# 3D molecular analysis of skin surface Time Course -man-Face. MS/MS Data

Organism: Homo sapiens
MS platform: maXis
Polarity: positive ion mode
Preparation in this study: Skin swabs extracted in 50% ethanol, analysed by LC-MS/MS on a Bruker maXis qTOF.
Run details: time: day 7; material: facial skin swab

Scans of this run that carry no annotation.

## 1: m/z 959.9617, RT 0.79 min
- major: 959.9609
- moderate: 205.0932, 426.1282, 514.6959, 529.0543, 566.7094, 569.8788, 619.1146, 637.9556, 639.2079, 678.4222, 730.3599, 743.4943, 765.6525, 862.5061, 931.3820, 945.0010
- minor: 193.8559, 676.7125

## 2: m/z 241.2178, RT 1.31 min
- major: 239.0865
- moderate: 97.0954, 107.0358, 110.0027, 121.0967, 129.0854, 139.0719, 141.0624, 141.9858, 143.1074, 172.8040, 181.0555, 183.0912, 191.9346, 198.9349, 208.9016, 222.0056, 223.1131, 223.2053, 224.2055, 239.1262
- minor: 182.0424

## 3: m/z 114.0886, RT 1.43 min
- major: 114.0898
- moderate: 98.6848

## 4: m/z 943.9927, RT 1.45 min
- major: 943.9949
- moderate: 298.8831, 302.0674, 305.1818, 397.1003, 402.1733, 504.7572, 554.2006, 619.9677, 663.9753, 666.9584, 668.4292, 718.3888, 751.1127, 802.5063, 845.8654, 859.0273, 902.1569, 941.4328
- minor: 659.1581, 706.4150, 707.5581, 711.4865, 827.8843, 869.2015, 870.7455, 940.9016, 941.7260

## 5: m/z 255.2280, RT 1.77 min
- major: 219.2083
- moderate: 111.0703, 133.1033, 135.1247, 143.1079, 149.1319, 153.1631, 157.1191, 161.1253, 163.1528, 165.1648, 199.1683, 213.9435, 215.0336, 216.9144, 216.9789, 219.1243, 237.2179, 238.1339, 238.2323, 253.0096
- minor: 171.1316, 237.2624

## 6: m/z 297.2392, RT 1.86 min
- major: 257.2451
- moderate: 109.1028, 163.1448, 166.0844, 232.0302, 239.2341, 277.1142, 295.2191, 297.2367

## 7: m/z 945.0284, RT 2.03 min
- major: 357.2279, 359.1301, 483.4602, 548.1165, 669.9218, 692.0573, 781.5294, 892.7772, 943.5217
- moderate: 488.1805, 691.0994, 703.9198, 704.3528, 766.9258, 791.8680, 925.9604

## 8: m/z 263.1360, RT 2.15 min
- major: 120.0824, 261.1270
- moderate: 98.9716, 118.0611, 118.0892, 167.1400, 188.0667, 198.9632, 199.1064, 213.0997, 220.9900, 224.0099, 225.2472, 226.2220, 249.1051, 259.1113

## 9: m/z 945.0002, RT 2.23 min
- major: 203.0434, 316.9298, 338.1431, 471.1289, 607.3505, 757.2886, 764.4531, 777.1733, 781.9302, 815.0544, 845.1008, 853.6043, 860.1062, 876.0209, 926.2755, 942.0063, 945.0045
- moderate: 419.1890, 643.7958, 652.9281, 665.0985, 699.0912, 704.7597, 747.0593, 813.8957, 897.3623, 898.0302, 943.2712

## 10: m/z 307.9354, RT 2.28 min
- major: 243.9739, 307.9357
- moderate: 95.0841, 127.1100, 152.0381, 158.9772, 168.0650, 182.9412, 183.0672, 183.9462, 190.0589, 200.9417, 213.1900, 215.0566, 238.0865, 244.7796, 244.9771, 245.9774, 251.0912, 261.9934, 267.2672, 271.1205, 284.1226, 285.1770, 289.1196, 301.6938, 305.1816, 306.0793

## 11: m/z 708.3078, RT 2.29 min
- major: 677.4072
- moderate: 164.9216, 167.1657, 185.0925, 205.0421, 449.7847, 453.2484, 474.1448, 486.5636, 491.8770, 511.2210, 566.2599, 569.1717, 617.9174, 629.2891, 680.8096, 682.6232, 702.0308, 705.3147, 705.5473

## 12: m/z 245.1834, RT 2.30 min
- major: 163.1702, 199.1372, 243.1803, 245.1840
- moderate: 78.9592, 107.0483, 121.0994, 135.0454, 147.1138, 159.0851, 159.1328, 159.8970, 180.9459, 189.1326, 198.1302, 198.9294, 199.1806, 207.1364, 208.1746, 209.0802, 209.1061, 227.1419, 227.1898, 237.0474, 243.0108, 243.0920, 243.1319, 243.2312

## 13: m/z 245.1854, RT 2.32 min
- major: 116.0713, 132.1061, 197.1246, 199.1830, 229.2134, 245.1855
- moderate: 81.9729, 103.0744, 120.0787, 123.1140, 135.0805, 136.0515, 137.1378, 149.1268, 155.1435, 169.0392, 182.9380, 183.9435, 184.0893, 189.1299, 196.1406, 201.1901, 202.1087, 203.9407, 226.1472, 226.9380, 230.1304, 243.2252

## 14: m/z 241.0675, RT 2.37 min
- major: 239.0902, 241.0690
- moderate: 97.1053, 115.0763, 129.0516, 137.1308, 142.0429, 144.0974, 159.0600, 162.0485, 163.8269, 169.0133, 181.0209, 181.0461, 181.0804, 181.1012, 183.1749, 184.1729, 195.1829, 197.0196, 198.0630, 205.1971, 216.9316, 223.2100, 225.1366, 231.0824, 238.9542, 239.0157

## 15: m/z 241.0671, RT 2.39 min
- major: 181.0506, 239.0926, 241.0682
- moderate: 86.0998, 105.0663, 111.9781, 123.1074, 125.9816, 129.0656, 135.1176, 137.1285, 171.9133, 177.9705, 181.0835, 182.0468, 192.0756, 196.1072, 197.1308, 202.1427, 205.0450, 207.0706, 215.1822, 219.0533, 223.1343, 223.2087, 225.1277, 239.0374, 239.1455

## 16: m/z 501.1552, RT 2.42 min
- major: 501.1580
- moderate: 80.8791, 238.0751, 243.7872, 281.1312, 285.1231, 300.1538, 305.1467, 341.0405, 348.0041, 353.0906, 388.1518, 388.3047, 396.1685, 427.1562, 441.6832, 456.8614, 486.7610, 487.7188, 493.8874, 498.2449, 499.2806
- minor: 342.1330, 499.2450

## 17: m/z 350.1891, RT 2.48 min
- major: 137.0538, 157.0780, 207.1104, 220.0911, 226.0332, 231.0398, 241.0689, 264.0780, 272.1305, 289.2174, 291.1907, 293.2014, 295.2155, 307.1419, 308.1158, 309.1578, 327.1549, 329.1704, 334.0451, 350.1904
- moderate: 239.0894, 292.2377, 313.3327, 347.4137

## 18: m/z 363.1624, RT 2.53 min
- major: 363.1629
- moderate: 104.9990, 125.1386, 142.9792, 147.0753, 158.0627, 165.0630, 182.9408, 184.8706, 211.0709, 213.1608, 229.1232, 231.1117, 238.0262, 241.0635, 248.2484, 263.1994, 283.1440, 287.1805, 305.1679, 309.8447, 315.1503, 317.0399, 321.0345, 347.1844, 355.6537, 360.1646, 361.2671

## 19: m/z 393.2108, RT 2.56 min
- major: 393.2090
- moderate: 120.0985, 125.0986, 149.0218, 155.1164, 170.0033, 182.0884, 195.0580, 202.1286, 213.1545, 229.1049, 229.1101, 237.1284, 240.1003, 261.1081, 272.1343, 279.1361, 290.0818, 295.2401, 311.1704, 327.1676, 329.1747, 335.1817, 342.9254, 349.1713, 368.1671, 377.1731, 390.2332

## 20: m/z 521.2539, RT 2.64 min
- major: 489.4874, 521.2564
- moderate: 152.0577, 238.0813, 241.0726, 247.1487, 261.0885, 271.1631, 303.0435, 305.1120, 311.8059, 349.3495, 357.1339, 357.1903, 373.1520, 393.0570, 404.1952, 417.0808, 456.7806, 464.4609, 502.8314, 503.2242, 503.3135, 516.4046, 516.4453, 518.5824, 519.2579, 519.3486

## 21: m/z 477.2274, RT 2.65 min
- major: 477.2274
- moderate: 166.9830, 197.1174, 212.1071, 241.0787, 243.1319, 245.0847, 315.6873, 322.3026, 324.1562, 333.1693, 339.9644, 394.2059, 412.2577, 415.8459, 417.4303, 424.7204, 456.0066, 462.1388, 465.2375, 475.2851, 475.3198
- minor: 243.9425, 279.1092, 310.8436, 382.7632, 412.1526, 469.8595

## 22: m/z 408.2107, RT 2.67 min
- major: 132.9905, 135.0689, 145.0834, 187.9520, 189.0340, 227.1749, 250.1616, 261.1206, 261.1496, 265.1433, 265.1725, 271.2154, 275.1267, 282.0797, 283.1470, 292.7690, 314.1897, 340.1846, 347.1655, 349.1902, 361.0789, 364.6541, 366.8732, 370.2433, 385.8495, 391.1887
- moderate: 157.1156, 358.7114

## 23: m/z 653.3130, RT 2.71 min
- major: 218.9854, 219.9584, 229.1409, 262.0540, 287.1227, 288.1219, 353.1690, 369.0684, 411.2680, 532.2867, 539.1367, 607.7867, 632.3077, 650.6664, 651.0574, 651.2961, 651.3419
- moderate: 114.9781, 204.0712, 326.8815, 456.9377, 543.2112, 548.1860, 587.9127, 595.1592, 609.3038, 626.2615, 635.3995

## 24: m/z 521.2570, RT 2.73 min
- major: 521.2549
- moderate: 115.0912, 205.0847, 232.1000, 238.0842, 241.0693, 242.9239, 302.1086, 334.1362, 370.9175, 384.7750, 428.9473, 440.9137, 477.6701, 478.2401, 480.4799, 486.3569, 489.9584, 499.0091, 500.3082, 502.6927, 518.2648, 519.2213, 519.2803
- minor: 222.1570, 267.1434, 302.0809, 518.6999

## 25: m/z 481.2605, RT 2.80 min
- major: 481.2603
- moderate: 110.9085, 116.0712, 130.0438, 130.0642, 188.0446, 204.1366, 213.8789, 251.1004, 265.1432, 266.1423, 282.0695, 283.1067, 284.1894, 287.0822, 291.7990, 329.0658, 349.1558, 389.1599, 404.7192, 418.2275, 423.2817, 437.7765, 443.2194, 461.2790, 475.2068, 477.0221, 479.2567

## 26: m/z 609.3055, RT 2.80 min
- major: 609.3079
- moderate: 112.0876, 118.8387, 120.0743, 235.0261, 266.1293, 268.0550, 294.1258, 299.0581, 302.0739, 307.9587, 314.2142, 340.2212, 342.7405, 344.2566, 352.2345, 359.1713, 361.1959, 373.7940, 377.2227, 389.0932, 432.0072, 442.7544, 555.2545, 591.3440, 606.3596, 606.7664, 607.2911

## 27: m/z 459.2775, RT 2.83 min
- major: 239.0843, 241.0686
- moderate: 97.0308, 120.0416, 121.0840, 133.0880, 134.0346, 135.0504, 138.0903, 139.0838, 175.0247, 177.1031, 222.1511, 230.1543, 231.1670, 237.0166, 239.1021, 242.0649, 247.1360, 310.9383, 326.1910, 327.2127, 368.1666, 407.0811, 415.2615, 440.1952, 457.1718, 457.2398

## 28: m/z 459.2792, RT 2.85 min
- major: 241.0683
- moderate: 133.0860, 152.1312, 157.8148, 177.1095, 214.1292, 216.1377, 221.1347, 239.0881, 239.1263, 239.1540, 240.9518, 241.0136, 241.1125, 242.0686, 243.0865, 243.1224, 284.0820, 301.1752, 318.0218, 327.1334, 374.2058, 413.9119, 414.8113, 423.1956, 457.4525, 457.6995, 459.2750

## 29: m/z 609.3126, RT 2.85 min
- major: 609.3055
- moderate: 120.0830, 131.0124, 164.9240, 241.0754, 265.1011, 271.0547, 293.1313, 337.1115, 352.1934, 354.2282, 356.2126, 358.0594, 364.1751, 374.1058, 456.1041, 490.2226, 495.1839, 498.2268, 502.2331, 521.2549, 525.7359, 572.2664, 578.8175, 602.0299, 606.2207, 606.3301, 607.3450

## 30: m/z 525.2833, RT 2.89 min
- major: 525.2900
- moderate: 136.0725, 220.0591, 252.1427, 273.2748, 296.2224, 302.8013, 307.1115, 310.2758, 313.0903, 331.1601, 362.2261, 373.2177, 387.0824, 403.6915, 414.1354, 418.2526, 435.2821, 445.2967, 464.9762, 483.9684, 502.2340, 503.2559, 518.2385, 522.2651, 522.5563, 523.2538, 523.6124

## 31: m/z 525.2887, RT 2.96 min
- major: 525.2889
- moderate: 110.0697, 145.0618, 181.0530, 238.0812, 247.0798, 250.0420, 259.0247, 260.0957, 267.1559, 285.1265, 307.1146, 307.1945, 308.1126, 311.9781, 337.0569, 357.1639, 380.1860, 404.8235, 426.2066, 441.1396, 448.8607, 458.7437, 465.4694, 512.9548, 519.2488, 519.9838, 523.7803

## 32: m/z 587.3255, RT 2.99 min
- major: 587.3289
- moderate: 133.0845, 149.0635, 150.0273, 153.1073, 155.0665, 178.1216, 195.1132, 261.1397, 265.1561, 287.1530, 349.1967, 443.3325, 453.1674, 457.2269, 460.7319, 498.9778, 499.3024, 507.2949, 518.7542, 527.4806, 546.2584, 553.5439, 564.9434, 570.9055, 577.0566, 585.5647, 585.7333

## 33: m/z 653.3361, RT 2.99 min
- major: 653.3358
- minor: 182.0908, 192.9756, 203.1312, 237.0319, 276.2964, 294.0097, 295.0652, 317.3832, 327.2198, 371.0707, 387.2462, 391.1412, 393.1829, 399.1409, 436.1746, 439.8777, 462.6521, 481.7458, 482.7248, 525.0972, 599.2203, 601.1219, 608.3018, 633.7798, 636.1722, 645.8168, 651.1944

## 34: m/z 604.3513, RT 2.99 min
- major: 604.3511
- moderate: 197.1172, 204.1764, 207.9305, 242.0777, 259.0565, 284.1558, 317.0819, 335.0718, 338.9191, 354.1982, 367.2314, 374.9185, 388.9047, 393.1846, 467.9370, 476.2355, 496.2252, 499.2846, 527.2064, 532.3325, 584.3516, 587.3251, 594.1981, 597.7596, 601.8980, 601.9468, 602.6503

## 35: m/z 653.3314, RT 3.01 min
- major: 653.3344
- moderate: 587.7391, 650.3011
- minor: 206.1350, 216.9198, 240.2696, 243.0077, 337.9160, 375.1769, 418.6714, 419.2213, 421.1307, 492.3271, 500.6600, 506.5020, 519.7204, 561.9484, 596.1065, 597.6236, 602.3818, 613.1815, 621.2660, 627.0538, 635.2391, 644.6644, 649.3879, 650.3712, 651.4182

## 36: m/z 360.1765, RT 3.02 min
- major: 360.1721
- moderate: 91.0520, 159.0650, 184.0756, 188.1048, 199.1906, 217.1162, 227.1751, 228.1809, 237.0565, 243.1256, 246.0734, 262.1862, 272.9225, 289.0890, 291.8807, 295.1952, 297.3089, 301.2064, 324.1561, 327.1983, 335.6515, 343.1534, 346.1797, 358.1386
- minor: 222.9855, 276.1675

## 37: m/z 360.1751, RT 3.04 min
- major: 360.1773
- moderate: 151.0777, 159.0659, 160.1313, 165.0547, 178.1007, 197.1176, 199.1800, 200.1836, 227.1795, 241.0696, 245.1847, 267.1633, 278.8136, 295.1204, 296.1641, 305.8149, 306.9018, 316.8557, 326.0764, 333.0171, 340.1740, 343.1502, 349.1043, 349.1787, 351.1563, 355.3197, 355.9803

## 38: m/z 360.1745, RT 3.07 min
- major: 360.1749
- moderate: 128.0565, 137.0516, 159.0676, 194.0639, 199.1804, 216.1145, 217.0899, 225.2023, 227.1734, 228.1840, 229.0146, 244.1043, 245.1925, 251.0943, 254.1311, 270.1742, 301.1617, 311.1596, 319.2407, 321.0533, 335.6845, 346.8579, 349.9562, 353.6819, 357.1640, 358.1690, 358.2669

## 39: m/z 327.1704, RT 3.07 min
- major: 112.0455, 165.0750, 195.1357, 221.1497, 247.0518, 261.1336, 265.1143, 267.1566, 269.1675, 279.7780, 283.1941, 302.9119, 303.1544, 325.1685
- moderate: 95.0841, 135.0782, 136.0817, 169.0573, 188.0830, 261.0275, 268.0519, 271.9043, 285.2845, 287.1466, 305.1364, 306.1420, 309.1337

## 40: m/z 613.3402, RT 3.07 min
- major: 613.3376
- moderate: 135.0042, 137.0539, 182.0641, 286.7184, 302.1053, 327.0401, 355.1282, 381.2113, 396.1606, 440.1955, 441.0143, 522.9791, 524.2634, 525.0247, 529.0502, 547.1245, 560.4965, 571.0916, 573.3388, 587.2956, 603.9610, 610.3064, 610.4053, 610.7987, 611.1726, 611.3183, 611.7927

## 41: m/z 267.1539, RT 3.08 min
- major: 267.1557
- moderate: 101.9700, 104.0608, 111.0449, 113.0569, 123.0764, 133.0663, 193.0034, 209.0831, 248.0444, 249.1188, 251.1510, 251.1920, 252.1298, 265.1403
- minor: 91.9297, 154.9279, 162.1321, 163.1347, 179.0740, 182.2064, 193.0366, 226.9290, 233.2233, 252.2278, 265.1855

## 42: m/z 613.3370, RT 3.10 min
- major: 613.3391
- minor: 110.0676, 144.0688, 234.0997, 269.1937, 327.0798, 340.9121, 402.2330, 458.0834, 514.9088, 518.7911, 520.6378, 524.4641, 528.4050, 538.9802, 571.9625, 596.2820, 599.5378, 599.6450, 601.2789, 606.3260, 609.4863, 609.9606, 610.5432, 610.7399, 611.3198, 611.5173, 611.8311

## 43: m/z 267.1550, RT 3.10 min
- major: 267.1558
- moderate: 116.9285, 198.9296, 213.1375, 265.1498
- minor: 75.0076, 88.0835, 107.0895, 121.0797, 163.0407, 163.1094, 177.2172, 190.1660, 199.1683, 205.7610, 209.1221, 217.0841, 218.0500, 227.1030, 229.2158, 244.9385, 245.1223, 249.1145, 249.1428, 255.1253, 263.9425, 265.0398, 265.1432

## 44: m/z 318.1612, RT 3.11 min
- major: 318.1616
- moderate: 151.0898, 155.0419, 159.9852, 161.9776, 172.9509, 173.0975, 211.9420, 267.8761, 269.9748, 273.1365, 276.9124, 277.1905, 301.1652, 309.1862, 316.1509
- minor: 158.9798, 259.2267, 267.9706, 301.1064, 312.9141

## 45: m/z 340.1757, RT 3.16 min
- major: 340.1767
- moderate: 91.0577, 144.0735, 205.0591, 211.1256, 241.0656, 269.1511, 319.8382, 322.2141, 323.2036, 337.6636, 338.1690, 338.2857, 338.6650
- minor: 119.0797, 195.1272, 239.0218, 283.2475, 323.1034, 338.1155

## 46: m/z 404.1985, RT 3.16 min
- major: 404.1988
- moderate: 110.0822, 159.0616, 159.0876, 161.0643, 171.0609, 185.1162, 186.1245, 249.0515, 256.1912, 303.1404, 312.8469, 382.7047, 384.7066, 386.1622, 401.9732, 402.2406, 402.6679
- minor: 95.0782, 130.0801, 181.0315, 187.1206, 227.0578, 348.1600, 359.2620, 364.1335, 401.1995, 402.1808

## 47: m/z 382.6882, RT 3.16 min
- major: 382.6890
- moderate: 120.0787, 151.0041, 203.1029, 221.0993, 230.0427, 233.1564, 235.0994, 239.1080, 248.1383, 249.0358, 249.1458, 288.1456, 300.1641, 300.7402, 315.1535, 321.6776, 325.1244, 331.2176, 339.1062, 339.9166, 347.1654, 352.8138, 373.7211, 378.1880, 380.1802, 380.6793

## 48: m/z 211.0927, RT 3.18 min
- major: 211.0914
- moderate: 125.9860, 133.1030, 209.1522
- minor: 130.0711, 167.1039

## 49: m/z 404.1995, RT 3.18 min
- major: 404.1994
- moderate: 134.9695, 185.1119, 186.1255, 187.0563, 197.0979, 209.0025, 214.0654, 232.1335, 246.1203, 247.9942, 293.0756, 320.7075, 359.8924, 363.3631, 382.1717, 382.2028, 387.3836, 387.9597, 393.7214, 398.1676, 401.1956, 401.6901, 402.6920
- minor: 120.0809, 383.0087, 383.2268, 385.2595

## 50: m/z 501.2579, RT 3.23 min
- major: 501.2530
- moderate: 111.0429, 133.9841, 136.9492, 157.1357, 159.8519, 182.0777, 215.1443, 243.1880, 261.1788, 287.0220, 387.6856, 406.6962, 447.8917, 479.2816, 481.2574, 486.7263, 493.2467, 494.5515, 496.9756, 498.2458, 499.1961, 499.2708
- minor: 120.0875, 407.1981, 411.1637, 468.2478, 499.3041

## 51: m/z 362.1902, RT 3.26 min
- major: 362.1906
- moderate: 133.0825, 142.9411, 159.0677, 183.0350, 185.1142, 189.1820, 217.1018, 227.0551, 227.1811, 237.0752, 245.0694, 282.8761, 297.3573, 300.9926, 305.1400, 338.1396, 339.9317, 347.1732, 354.7459, 359.1794, 360.1973, 360.2590, 360.6860
- minor: 283.1775
